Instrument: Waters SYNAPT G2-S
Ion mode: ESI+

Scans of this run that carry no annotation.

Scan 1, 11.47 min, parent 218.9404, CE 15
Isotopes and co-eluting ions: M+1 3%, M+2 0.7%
    (100.109 29)
    (100.114 100)
    (107.889 12)
    (119.062 28)
    (124.935 36)
    (124.941 29)
    (160.036 14)
    (161.071 16)
    (164.934 31)
    (164.984 13)
    (172.984 13)
    (178.078 22)
    (181.116 16)
    (190.998 13)
    (207.035 17)

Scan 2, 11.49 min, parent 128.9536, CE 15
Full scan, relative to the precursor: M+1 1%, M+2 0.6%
    (128.954 100)

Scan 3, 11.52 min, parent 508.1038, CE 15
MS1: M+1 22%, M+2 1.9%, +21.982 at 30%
    (119.035 5)
    (136.062 100)
    (137.064 7)
    (142.085 3)
    (177.033 3)
    (200.933 14)
    (216.988 5)
    (250.094 4)
    (285.071 3)
    (288.064 3)
    (293.098 9)
    (296.954 4)
    (315.081 11)
    (347.080 4)
    (348.068 5)
    (395.045 4)
    (403.072 3)
    (413.054 3)
    (429.120 4)
    (437.150 10)
    (439.152 3)
    (459.130 8)

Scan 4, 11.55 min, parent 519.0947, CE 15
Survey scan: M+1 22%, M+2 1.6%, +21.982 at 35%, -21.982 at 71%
    (136.061 62)
    (164.930 31)
    (186.912 11)
    (200.930 11)
    (202.991 100)
    (216.986 10)
    (222.916 9)
    (250.088 8)
    (250.095 9)
    (259.014 8)
    (285.068 7)
    (293.096 6)
    (315.079 20)
    (333.086 6)
    (417.024 7)
    (417.035 6)
    (435.036 16)
    (436.981 56)
    (437.980 7)
    (459.131 16)
    (486.101 6)
    (508.085 10)

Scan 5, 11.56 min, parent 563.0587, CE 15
    (142.949 32)
    (164.930 42)
    (181.009 61)
    (181.013 22)
    (227.007 20)
    (250.094 22)
    (256.979 30)
    (288.857 19)
    (313.049 21)
    (352.061 22)
    (385.056 20)
    (393.018 64)
    (416.002 22)
    (417.028 20)
    (437.150 63)
    (519.215 56)
    (519.224 28)
    (519.721 47)
    (541.231 100)
    (541.729 34)
    (541.738 20)
    (563.060 65)

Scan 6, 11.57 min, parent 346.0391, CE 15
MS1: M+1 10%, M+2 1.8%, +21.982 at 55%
    (110.035 7)
    (119.035 8)
    (136.062 10)
    (137.046 100)
    (138.049 4)

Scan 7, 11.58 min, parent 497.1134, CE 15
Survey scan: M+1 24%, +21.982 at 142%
    (130.031 2)
    (136.062 46)
    (137.046 5)
    (137.066 4)
    (138.050 3)
    (142.084 4)
    (164.930 34)
    (177.031 5)
    (181.008 6)
    (184.097 3)
    (186.914 5)
    (202.992 100)
    (203.996 9)
    (261.126 4)
    (278.961 3)
    (293.094 3)
    (348.070 5)
    (380.193 6)
    (428.039 3)
    (436.980 57)
    (437.150 9)
    (437.985 6)

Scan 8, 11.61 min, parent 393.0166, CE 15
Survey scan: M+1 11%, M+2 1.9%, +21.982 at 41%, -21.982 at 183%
    (124.937 21)
    (142.949 81)
    (159.027 23)
    (181.010 100)
    (182.013 6)
    (238.969 3)
    (256.979 37)
    (257.980 3)
    (291.069 7)
    (393.012 5)
    (393.021 10)

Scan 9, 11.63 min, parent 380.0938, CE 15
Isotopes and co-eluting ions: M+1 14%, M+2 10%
    (124.937 7)
    (128.953 57)
    (132.988 8)
    (134.017 13)
    (139.036 8)
    (154.110 7)
    (159.006 12)
    (164.929 24)
    (186.916 15)
    (189.022 21)
    (189.029 10)
    (201.062 7)
    (227.165 9)
    (240.228 9)
    (243.035 7)
    (243.119 7)
    (260.052 32)
    (280.974 13)
    (298.984 12)
    (308.241 7)
    (323.109 7)
    (380.092 100)

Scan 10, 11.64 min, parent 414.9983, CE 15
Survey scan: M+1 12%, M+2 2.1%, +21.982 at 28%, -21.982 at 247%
    (109.077 4)
    (110.071 3)
    (124.938 4)
    (128.953 4)
    (142.948 5)
    (144.928 3)
    (164.929 48)
    (176.122 3)
    (181.009 100)
    (181.071 3)
    (182.006 2)
    (182.012 4)
    (202.990 11)
    (222.134 2)
    (256.973 3)
    (256.984 4)
    (278.964 2)
    (313.050 54)
    (317.682 4)
    (326.959 2)
    (326.967 4)
    (414.997 8)

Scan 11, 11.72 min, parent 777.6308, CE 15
    (110.072 100)
    (129.100 43)
    (136.059 62)
    (276.145 32)
    (288.864 32)
    (428.037 42)
    (638.012 32)
    (650.980 44)
    (681.809 37)
    (686.377 50)
    (707.338 42)
    (713.461 40)
    (716.366 34)
    (717.315 63)
    (726.621 61)
    (733.360 32)
    (739.713 35)
    (754.911 33)
    (756.104 40)
    (772.324 43)
    (775.339 39)
    (777.631 61)

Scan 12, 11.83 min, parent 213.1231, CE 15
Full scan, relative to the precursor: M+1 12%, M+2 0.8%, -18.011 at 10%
    (102.036 33)
    (110.099 54)
    (117.058 43)
    (118.068 36)
    (122.058 75)
    (122.094 37)
    (124.077 33)
    (126.059 30)
    (126.089 29)
    (127.003 31)
    (140.106 30)
    (144.082 36)
    (149.104 42)
    (150.064 42)
    (154.084 48)
    (157.088 41)
    (158.044 31)
    (160.074 49)
    (168.100 100)
    (182.056 31)
    (189.106 35)
    (199.099 34)

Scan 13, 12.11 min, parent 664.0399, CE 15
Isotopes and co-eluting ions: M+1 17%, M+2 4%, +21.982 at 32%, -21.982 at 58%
    (107.010 7)
    (119.011 8)
    (136.062 15)
    (147.092 32)
    (182.922 6)
    (198.976 10)
    (200.932 19)
    (214.074 7)
    (216.987 6)
    (266.943 15)
    (296.951 8)
    (312.049 17)
    (314.963 100)
    (315.967 6)
    (330.059 19)
    (334.031 28)
    (359.100 6)
    (432.005 6)
    (437.149 10)
    (450.017 74)
    (451.020 6)
    (635.767 7)

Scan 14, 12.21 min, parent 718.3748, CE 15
    (120.083 36)
    (136.064 60)
    (142.947 35)
    (156.082 35)
    (180.090 77)
    (181.088 100)
    (199.109 60)
    (224.104 39)
    (252.053 36)
    (256.982 38)
    (351.699 38)
    (408.024 39)
    (471.251 40)
    (482.914 46)
    (550.263 50)
    (622.352 40)
    (653.854 43)
    (659.338 40)
    (659.818 35)
    (678.587 35)
    (686.216 34)
    (712.266 39)

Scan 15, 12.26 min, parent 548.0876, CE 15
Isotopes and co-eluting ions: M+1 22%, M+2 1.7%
    (130.049 5)
    (136.062 100)
    (137.064 6)
    (142.087 6)
    (177.033 6)
    (200.932 8)
    (214.072 5)
    (231.043 6)
    (261.127 6)
    (293.099 15)
    (312.049 20)
    (314.962 8)
    (315.081 11)
    (330.059 20)
    (334.030 21)
    (347.082 5)
    (413.056 6)
    (428.036 11)
    (432.007 8)
    (437.151 22)
    (459.134 10)
    (486.104 6)

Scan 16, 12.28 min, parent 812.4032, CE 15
    (101.071 15)
    (110.072 28)
    (129.067 18)
    (129.102 32)
    (136.062 22)
    (136.077 28)
    (226.157 22)
    (265.115 16)
    (302.873 15)
    (473.359 19)
    (551.967 37)
    (711.806 15)
    (723.366 16)
    (778.369 25)
    (779.939 18)
    (780.411 16)
    (786.612 18)
    (793.739 15)
    (795.393 17)
    (805.205 16)
    (806.071 15)
    (812.409 100)

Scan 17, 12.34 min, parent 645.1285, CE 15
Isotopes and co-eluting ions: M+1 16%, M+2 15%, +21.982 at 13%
    (131.045 8)
    (136.062 100)
    (137.067 7)
    (142.032 4)
    (179.048 8)
    (181.060 4)
    (185.039 6)
    (187.053 7)
    (199.069 9)
    (231.045 21)
    (288.065 6)
    (297.006 5)
    (312.047 5)
    (347.095 5)
    (387.043 22)
    (387.052 5)
    (428.027 6)
    (428.036 23)
    (441.054 9)
    (450.019 5)
    (527.156 12)
    (527.169 8)

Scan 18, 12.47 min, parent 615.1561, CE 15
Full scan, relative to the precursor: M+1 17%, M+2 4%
    (130.050 17)
    (131.045 21)
    (153.066 7)
    (177.033 22)
    (179.029 7)
    (181.061 9)
    (185.038 25)
    (186.041 9)
    (187.034 10)
    (199.071 11)
    (231.043 100)
    (232.046 41)
    (233.041 40)
    (235.021 11)
    (236.022 6)
    (237.016 12)
    (288.064 8)
    (355.074 17)
    (356.076 19)
    (357.071 35)
    (411.081 8)
    (486.113 7)

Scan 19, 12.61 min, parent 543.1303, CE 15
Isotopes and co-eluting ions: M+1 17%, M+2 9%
    (543.130 100)

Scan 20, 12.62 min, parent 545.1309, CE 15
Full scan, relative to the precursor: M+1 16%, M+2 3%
    (104.994 1)
    (108.997 1)
    (109.078 1)
    (110.072 1)
    (113.117 1)
    (124.116 1)
    (136.060 2)
    (137.071 1)
    (141.048 1)
    (152.071 1)
    (197.090 1)
    (203.049 1)
    (229.063 1)
    (355.167 1)
    (400.982 1)
    (419.161 1)
    (510.077 1)
    (527.087 2)
    (527.308 1)
    (528.079 1)
    (543.129 2)
    (545.130 100)

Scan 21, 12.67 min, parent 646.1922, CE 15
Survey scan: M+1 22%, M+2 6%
    (136.064 2)
    (142.027 100)
    (185.098 3)
    (241.082 2)
    (527.156 10)

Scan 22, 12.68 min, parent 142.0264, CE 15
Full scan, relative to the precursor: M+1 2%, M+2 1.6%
    (113.029 100)

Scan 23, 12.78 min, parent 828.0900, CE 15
    (110.071 60)
    (129.103 100)
    (167.118 28)
    (208.107 29)
    (499.219 30)
    (591.316 36)
    (685.590 40)
    (700.060 28)
    (762.363 41)
    (763.249 43)
    (768.427 28)
    (780.407 32)
    (782.397 39)
    (783.596 39)
    (805.226 40)
    (806.485 32)
    (808.770 36)
    (812.398 41)
    (815.998 30)
    (817.225 30)
    (818.669 48)
    (828.082 86)

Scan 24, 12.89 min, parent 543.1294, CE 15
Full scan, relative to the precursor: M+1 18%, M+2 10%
    (100.085 12)
    (100.894 13)
    (101.129 21)
    (111.090 11)
    (119.843 13)
    (120.912 11)
    (129.102 11)
    (134.054 32)
    (145.848 14)
    (162.025 20)
    (162.933 13)
    (170.175 12)
    (203.992 13)
    (215.943 19)
    (228.257 11)
    (240.079 20)
    (324.159 21)
    (327.802 11)
    (396.446 16)
    (409.185 18)
    (415.214 18)
    (543.131 100)

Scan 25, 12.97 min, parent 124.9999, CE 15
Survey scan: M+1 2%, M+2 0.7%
    (102.777 100)
    (125.000 85)

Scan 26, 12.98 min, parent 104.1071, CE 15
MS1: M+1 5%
    (104.106 100)

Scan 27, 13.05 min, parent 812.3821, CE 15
    (110.071 71)
    (120.080 100)
    (129.103 100)
    (141.068 41)
    (167.083 51)
    (184.073 51)
    (195.077 46)
    (279.106 38)
    (588.082 44)
    (673.331 37)
    (709.400 38)
    (746.862 40)
    (760.558 66)
    (768.489 64)
    (773.733 52)
    (780.410 70)
    (786.303 37)
    (795.393 54)
    (802.214 35)
    (804.739 50)
    (806.367 37)
    (806.382 60)

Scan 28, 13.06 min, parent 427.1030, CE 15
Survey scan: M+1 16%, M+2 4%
    (119.035 5)
    (136.062 79)
    (137.067 6)
    (140.940 3)
    (158.951 21)
    (166.211 2)
    (166.952 3)
    (166.958 6)
    (176.959 3)
    (176.994 3)
    (184.073 6)
    (184.965 37)
    (244.041 100)
    (244.164 2)
    (245.042 6)
    (246.035 5)
    (246.045 3)
    (290.947 2)
    (305.993 4)
    (324.327 3)
    (350.022 21)
    (368.026 4)

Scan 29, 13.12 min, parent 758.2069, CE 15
    (129.102 8)
    (147.066 45)
    (149.047 8)
    (207.033 16)
    (221.085 30)
    (222.088 8)
    (231.041 9)
    (266.995 9)
    (281.051 100)
    (282.046 20)
    (282.055 15)
    (283.047 12)
    (326.963 21)
    (327.969 8)
    (341.017 52)
    (342.019 21)
    (343.014 9)
    (355.066 13)
    (415.039 18)
    (429.088 9)
    (731.214 10)
    (758.217 9)

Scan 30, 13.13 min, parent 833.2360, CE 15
    (129.100 14)
    (141.101 11)
    (147.066 24)
    (221.085 45)
    (266.997 36)
    (268.998 12)
    (281.050 67)
    (282.053 30)
    (341.018 22)
    (342.019 13)
    (355.068 100)
    (356.067 17)
    (357.067 28)
    (357.076 16)
    (429.087 13)
    (707.039 12)
    (753.622 17)
    (760.370 11)
    (801.053 16)
    (826.894 13)
    (828.396 12)
    (831.417 12)

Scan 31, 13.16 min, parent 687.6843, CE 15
    (100.098 34)
    (106.910 49)
    (113.081 35)
    (123.124 33)
    (129.103 100)
    (133.084 47)
    (155.906 32)
    (172.022 32)
    (184.073 42)
    (228.929 53)
    (237.908 41)
    (240.129 32)
    (318.967 70)
    (343.016 41)
    (426.985 31)
    (527.155 31)
    (568.504 35)
    (611.161 38)
    (641.063 33)
    (647.789 39)
    (676.739 47)
    (687.693 39)

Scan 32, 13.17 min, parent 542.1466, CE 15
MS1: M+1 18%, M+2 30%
    (107.887 32)
    (127.085 13)
    (136.060 28)
    (136.076 13)
    (171.029 13)
    (226.089 16)
    (231.044 13)
    (233.869 22)
    (236.103 20)
    (270.190 12)
    (287.170 15)
    (321.058 45)
    (329.003 12)
    (422.101 17)
    (426.175 39)
    (484.112 14)
    (484.984 14)
    (496.025 12)
    (503.924 20)
    (516.734 13)
    (524.792 15)
    (542.150 100)

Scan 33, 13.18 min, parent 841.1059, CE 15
    (110.071 58)
    (120.081 57)
    (129.102 100)
    (136.077 52)
    (157.096 36)
    (691.804 40)
    (725.887 37)
    (759.538 36)
    (795.222 49)
    (796.437 43)
    (798.222 57)
    (817.814 51)
    (820.661 35)
    (822.342 38)
    (824.236 40)
    (829.109 77)
    (830.105 46)
    (834.011 45)
    (835.431 39)
    (838.172 51)
    (839.157 44)
    (841.102 79)

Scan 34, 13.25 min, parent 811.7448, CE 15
    (101.072 9)
    (110.070 11)
    (112.040 10)
    (120.080 19)
    (129.102 17)
    (130.067 11)
    (136.062 10)
    (154.882 18)
    (332.145 10)
    (549.273 9)
    (561.650 8)
    (655.932 11)
    (661.598 9)
    (702.698 9)
    (750.782 10)
    (762.358 9)
    (772.575 9)
    (773.732 19)
    (779.928 9)
    (781.902 13)
    (806.070 19)
    (811.744 100)

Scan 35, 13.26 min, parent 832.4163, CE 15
    (110.073 11)
    (120.079 17)
    (129.103 9)
    (131.082 9)
    (147.065 17)
    (207.033 19)
    (221.084 50)
    (222.084 10)
    (266.998 18)
    (281.051 53)
    (326.968 13)
    (341.017 23)
    (352.380 9)
    (355.068 100)
    (356.070 27)
    (357.062 10)
    (415.036 11)
    (614.047 14)
    (794.377 10)
    (826.122 9)
    (829.089 9)
    (832.428 14)

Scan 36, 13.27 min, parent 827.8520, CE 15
    (110.070 80)
    (120.082 95)
    (129.104 93)
    (316.730 53)
    (627.310 61)
    (638.309 59)
    (671.998 54)
    (735.134 60)
    (750.407 66)
    (762.329 53)
    (769.398 52)
    (784.288 53)
    (787.054 70)
    (791.955 76)
    (807.758 76)
    (808.881 100)
    (809.788 84)
    (815.434 54)
    (820.313 58)
    (820.640 89)
    (820.855 60)
    (822.081 89)

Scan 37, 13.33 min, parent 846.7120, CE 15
    (110.071 100)
    (120.078 42)
    (129.102 87)
    (168.078 39)
    (590.828 44)
    (693.483 37)
    (763.753 49)
    (770.977 59)
    (779.148 88)
    (785.194 47)
    (790.829 63)
    (793.563 38)
    (806.781 52)
    (812.162 38)
    (817.781 46)
    (821.943 37)
    (822.977 41)
    (825.857 45)
    (831.160 44)
    (836.753 90)
    (838.438 40)
    (842.897 40)

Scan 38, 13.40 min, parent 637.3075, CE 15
    (129.103 95)
    (130.085 8)
    (199.108 8)
    (209.097 7)
    (213.086 26)
    (216.133 10)
    (219.081 8)
    (226.114 13)
    (226.122 21)
    (234.147 22)
    (240.132 9)
    (240.138 9)
    (244.129 9)
    (391.196 9)
    (517.273 7)
    (624.334 11)
    (631.282 7)
    (631.308 21)
    (631.974 13)
    (632.307 11)
    (634.642 11)
    (637.308 100)

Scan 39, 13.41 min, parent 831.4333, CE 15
    (110.070 18)
    (129.102 24)
    (147.066 19)
    (169.097 12)
    (207.033 23)
    (221.083 33)
    (222.087 14)
    (266.999 22)
    (281.049 59)
    (341.012 22)
    (355.069 100)
    (356.066 19)
    (415.028 13)
    (720.618 13)
    (763.433 19)
    (768.001 16)
    (808.100 19)
    (812.196 12)
    (822.391 14)
    (825.794 21)
    (829.050 12)
    (829.837 12)

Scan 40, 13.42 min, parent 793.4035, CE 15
    (101.071 33)
    (110.070 32)
    (120.082 44)
    (129.104 100)
    (143.117 27)
    (240.138 37)
    (427.466 29)
    (455.520 27)
    (654.358 41)
    (687.620 31)
    (695.909 32)
    (704.243 36)
    (707.331 29)
    (744.557 38)
    (756.125 30)
    (765.035 29)
    (776.891 27)
    (782.728 46)
    (784.118 27)
    (785.897 31)
    (786.952 44)
    (788.817 54)

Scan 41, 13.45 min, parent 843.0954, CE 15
    (101.070 54)
    (124.851 55)
    (129.103 100)
    (130.084 55)
    (136.064 62)
    (701.352 62)
    (745.292 65)
    (757.909 96)
    (759.329 84)
    (775.597 75)
    (776.326 61)
    (813.993 79)
    (814.105 69)
    (821.498 75)
    (823.720 58)
    (824.449 56)
    (825.436 76)
    (827.409 93)
    (829.611 56)
    (836.243 64)
    (837.530 78)
    (840.822 54)

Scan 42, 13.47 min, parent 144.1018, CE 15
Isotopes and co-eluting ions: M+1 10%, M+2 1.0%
    (119.060 60)
    (127.949 73)
    (144.099 100)

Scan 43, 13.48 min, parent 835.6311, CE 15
    (110.071 100)
    (115.087 37)
    (129.100 68)
    (283.046 54)
    (290.338 50)
    (356.070 36)
    (357.066 65)
    (699.842 64)
    (771.862 70)
    (785.595 48)
    (790.002 37)
    (800.626 37)
    (803.763 43)
    (806.371 36)
    (817.422 48)
    (825.386 42)
    (827.630 41)
    (832.643 43)
    (832.679 48)
    (832.994 59)
    (833.417 41)
    (833.614 59)

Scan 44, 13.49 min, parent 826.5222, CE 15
    (120.081 46)
    (129.102 100)
    (130.053 41)
    (225.098 35)
    (335.170 34)
    (453.848 33)
    (499.922 37)
    (709.854 34)
    (721.386 38)
    (767.781 33)
    (780.403 54)
    (785.402 42)
    (786.142 39)
    (790.587 54)
    (793.946 56)
    (797.116 48)
    (798.116 81)
    (804.406 35)
    (807.743 62)
    (818.356 43)
    (822.423 76)
    (822.806 52)

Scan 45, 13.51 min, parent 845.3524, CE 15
    (101.089 39)
    (110.072 100)
    (125.046 42)
    (129.102 77)
    (744.148 51)
    (766.946 61)
    (771.186 76)
    (788.654 45)
    (789.515 40)
    (794.525 41)
    (797.803 52)
    (800.597 45)
    (802.032 48)
    (819.769 63)
    (823.752 61)
    (824.818 39)
    (830.936 41)
    (834.193 56)
    (836.634 41)
    (838.349 57)
    (841.598 79)
    (841.831 40)

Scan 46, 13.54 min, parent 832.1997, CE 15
    (110.071 45)
    (129.103 38)
    (136.077 13)
    (147.066 20)
    (201.088 13)
    (207.033 15)
    (221.084 59)
    (267.003 13)
    (281.048 43)
    (281.055 25)
    (326.966 15)
    (341.014 17)
    (355.069 100)
    (356.072 16)
    (357.066 16)
    (415.029 17)
    (729.926 19)
    (750.581 14)
    (814.390 26)
    (823.422 15)
    (826.685 13)
    (827.649 12)

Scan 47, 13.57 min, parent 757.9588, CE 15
    (110.071 31)
    (129.101 25)
    (130.050 18)
    (136.077 17)
    (147.065 15)
    (147.078 12)
    (207.033 17)
    (221.084 31)
    (281.050 100)
    (282.051 24)
    (283.049 11)
    (324.983 12)
    (326.967 13)
    (327.958 13)
    (341.018 69)
    (342.016 15)
    (355.071 16)
    (429.080 17)
    (429.089 13)
    (503.111 13)
    (685.849 12)
    (688.675 10)

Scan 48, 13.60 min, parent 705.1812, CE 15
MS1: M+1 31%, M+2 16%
    (103.914 1)
    (108.963 1)
    (110.072 1)
    (125.091 1)
    (125.931 1)
    (129.103 1)
    (130.049 2)
    (136.044 1)
    (137.177 1)
    (142.079 1)
    (154.946 1)
    (155.079 1)
    (181.097 1)
    (206.153 1)
    (209.909 1)
    (212.901 1)
    (326.087 1)
    (424.238 1)
    (553.556 1)
    (645.162 2)
    (660.493 1)
    (705.182 100)

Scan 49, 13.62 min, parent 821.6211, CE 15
    (110.072 100)
    (120.082 28)
    (129.102 67)
    (130.049 44)
    (136.062 71)
    (508.001 29)
    (622.269 24)
    (689.218 17)
    (728.326 17)
    (757.779 26)
    (781.877 20)
    (788.847 21)
    (789.908 23)
    (791.102 16)
    (791.604 17)
    (796.477 18)
    (797.636 18)
    (802.948 49)
    (816.104 18)
    (816.200 18)
    (818.400 28)
    (820.076 25)

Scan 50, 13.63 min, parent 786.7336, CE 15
    (110.072 83)
    (129.102 100)
    (130.051 26)
    (130.106 21)
    (136.062 69)
    (167.083 21)
    (195.078 31)
    (197.103 20)
    (197.128 23)
    (442.255 20)
    (542.250 22)
    (556.289 21)
    (626.779 20)
    (645.200 20)
    (690.540 23)
    (719.629 23)
    (726.357 19)
    (734.055 26)
    (749.260 30)
    (749.793 23)
    (761.348 24)
    (781.388 30)

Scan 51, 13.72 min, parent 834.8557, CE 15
    (110.071 60)
    (112.075 24)
    (129.102 100)
    (130.051 36)
    (169.137 30)
    (282.052 29)
    (357.060 24)
    (658.263 22)
    (756.247 24)
    (756.593 23)
    (767.615 25)
    (782.727 22)
    (793.676 24)
    (796.194 20)
    (808.482 21)
    (809.309 29)
    (816.698 24)
    (816.914 26)
    (825.200 21)
    (826.026 24)
    (827.837 29)
    (829.550 29)

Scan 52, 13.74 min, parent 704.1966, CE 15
    (110.071 4)
    (122.982 1)
    (125.121 1)
    (129.103 1)
    (136.174 1)
    (146.186 1)
    (146.918 1)
    (160.168 1)
    (162.005 1)
    (173.128 1)
    (174.866 1)
    (186.090 1)
    (198.911 1)
    (237.132 1)
    (261.250 1)
    (269.309 1)
    (369.276 1)
    (478.239 1)
    (605.530 1)
    (645.162 7)
    (646.161 2)
    (704.198 100)

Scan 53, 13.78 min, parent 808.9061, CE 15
    (110.068 25)
    (110.072 100)
    (129.101 58)
    (130.051 29)
    (136.076 19)
    (147.078 16)
    (169.133 16)
    (235.120 19)
    (240.135 15)
    (689.203 47)
    (690.216 19)
    (730.352 21)
    (734.091 19)
    (767.004 16)
    (794.390 17)
    (797.378 17)
    (800.381 21)
    (800.657 27)
    (801.445 20)
    (803.924 19)
    (806.112 29)
    (808.916 19)

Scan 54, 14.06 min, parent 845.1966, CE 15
    (101.070 36)
    (110.072 100)
    (120.080 58)
    (129.102 66)
    (130.050 34)
    (136.074 49)
    (203.104 39)
    (284.121 39)
    (516.901 33)
    (616.745 40)
    (751.713 34)
    (754.595 37)
    (756.811 36)
    (795.386 40)
    (795.608 33)
    (798.403 40)
    (821.583 40)
    (830.227 46)
    (833.670 41)
    (833.905 37)
    (834.127 47)
    (842.179 34)

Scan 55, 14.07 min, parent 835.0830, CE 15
    (110.072 92)
    (129.102 100)
    (130.048 70)
    (147.079 35)
    (221.086 47)
    (267.997 42)
    (526.306 41)
    (701.408 40)
    (728.982 32)
    (760.399 41)
    (762.914 39)
    (766.839 41)
    (779.068 52)
    (788.086 63)
    (792.714 44)
    (804.898 35)
    (805.608 33)
    (805.878 36)
    (817.752 33)
    (820.744 85)
    (822.919 35)
    (831.433 37)

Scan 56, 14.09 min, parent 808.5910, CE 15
    (101.071 39)
    (110.072 100)
    (129.064 29)
    (129.102 69)
    (171.112 26)
    (221.216 29)
    (269.123 31)
    (696.657 25)
    (740.343 48)
    (742.128 25)
    (742.272 70)
    (759.126 29)
    (761.078 28)
    (782.860 30)
    (785.770 32)
    (793.486 50)
    (794.091 28)
    (800.835 25)
    (802.635 42)
    (802.989 29)
    (805.883 25)
    (806.673 46)

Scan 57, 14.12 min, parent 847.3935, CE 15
    (110.071 100)
    (129.102 61)
    (130.049 34)
    (169.131 29)
    (688.713 27)
    (710.378 26)
    (743.374 41)
    (766.574 65)
    (801.419 28)
    (803.443 30)
    (807.405 27)
    (808.644 25)
    (812.016 27)
    (813.568 25)
    (821.171 27)
    (827.384 54)
    (832.826 33)
    (834.548 58)
    (837.815 32)
    (843.438 54)
    (845.606 45)
    (845.678 56)

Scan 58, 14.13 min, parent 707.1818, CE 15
    (101.109 1)
    (110.071 3)
    (120.083 1)
    (129.105 2)
    (130.049 3)
    (136.075 2)
    (282.134 2)
    (465.229 1)
    (517.782 1)
    (546.970 2)
    (565.964 1)
    (586.904 1)
    (599.697 1)
    (609.304 1)
    (637.611 2)
    (655.741 2)
    (692.642 2)
    (694.316 2)
    (698.735 1)
    (703.359 2)
    (704.022 2)
    (707.184 100)

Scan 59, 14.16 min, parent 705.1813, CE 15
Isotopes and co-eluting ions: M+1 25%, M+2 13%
    (129.103 1)
    (164.834 1)
    (705.182 100)

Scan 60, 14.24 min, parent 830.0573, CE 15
    (129.103 99)
    (164.830 39)
    (170.181 50)
    (184.908 34)
    (197.092 32)
    (221.084 49)
    (267.969 33)
    (281.050 67)
    (355.073 100)
    (726.370 35)
    (736.370 50)
    (780.766 39)
    (805.266 37)
    (807.365 58)
    (809.034 66)
    (809.343 32)
    (819.927 39)
    (820.201 34)
    (824.645 91)
    (824.938 42)
    (828.344 41)
    (830.060 42)
